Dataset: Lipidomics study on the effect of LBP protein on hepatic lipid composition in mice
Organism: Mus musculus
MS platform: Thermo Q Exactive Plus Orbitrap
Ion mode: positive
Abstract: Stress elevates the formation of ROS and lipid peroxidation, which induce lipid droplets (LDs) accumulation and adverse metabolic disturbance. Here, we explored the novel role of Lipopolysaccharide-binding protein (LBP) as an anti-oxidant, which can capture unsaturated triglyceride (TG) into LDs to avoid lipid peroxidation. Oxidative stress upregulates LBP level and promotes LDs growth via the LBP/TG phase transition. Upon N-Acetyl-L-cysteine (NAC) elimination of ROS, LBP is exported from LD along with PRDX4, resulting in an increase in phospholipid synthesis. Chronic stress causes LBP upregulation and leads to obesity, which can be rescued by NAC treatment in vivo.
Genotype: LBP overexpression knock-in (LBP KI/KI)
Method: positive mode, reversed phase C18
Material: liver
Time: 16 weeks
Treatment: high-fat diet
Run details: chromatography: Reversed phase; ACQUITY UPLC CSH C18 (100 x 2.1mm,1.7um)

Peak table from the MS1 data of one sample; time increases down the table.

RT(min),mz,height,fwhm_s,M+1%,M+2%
9.91,1273.3864,6.5e5,5,103,-
9.91,208.9048,6.3e5,7,-,-
9.91,992.5618,5.4e5,8,83,-
9.91,845.5925,5.1e5,5,111,-
9.91,214.1433,5.0e5,5,-,-
9.91,941.5644,4.7e5,7,61,31
9.91,854.0807,4.6e5,5,-,-
9.91,954.5540,4.3e5,5,65,-
9.91,976.5393,4.0e5,7,59,-
9.91,934.5307,3.9e5,5,-,-
9.91,935.5322,3.7e5,5,-,-
9.91,301.5481,3.6e5,5,-,-
9.91,878.6409,3.5e5,5,-,-
9.91,922.0684,3.2e5,5,-,-
9.91,214.3941,2.9e5,5,-,-
9.91,1002.5191,2.8e5,5,54,-
9.91,887.5709,2.8e5,7,-,-
9.91,1054.5338,2.5e5,7,-,-
9.91,1070.5078,2.4e5,7,-,-
9.91,1006.4814,2.4e5,7,-,-
9.91,296.2314,2.2e5,49,-,-
9.91,940.5491,2.1e5,7,-,-
9.91,844.5838,2.1e5,5,-,-
9.91,214.1496,1.9e5,5,-,-
9.91,1061.5622,1.8e5,7,-,-
9.91,848.5525,1.8e5,13,-,-
9.91,1060.5504,1.7e5,7,-,-
9.91,284.2959,1.5e5,45,-,-
9.91,1038.5551,1.4e5,7,-,-
9.91,329.2702,1.3e5,10,-,-
9.91,544.4239,1.3e5,12,-,-
9.91,424.3652,1.3e5,26,-,-
9.91,297.2073,1.2e5,44,-,-
9.91,270.2439,1.2e5,33,-,-
9.91,269.1759,1.2e5,33,-,-
9.91,316.2495,1.2e5,18,-,-
9.91,1043.5197,1.2e5,7,-,-
9.91,235.1703,1.2e5,38,-,-
9.91,299.1865,1.1e5,15,-,-
9.91,370.3333,1.1e5,17,-,-
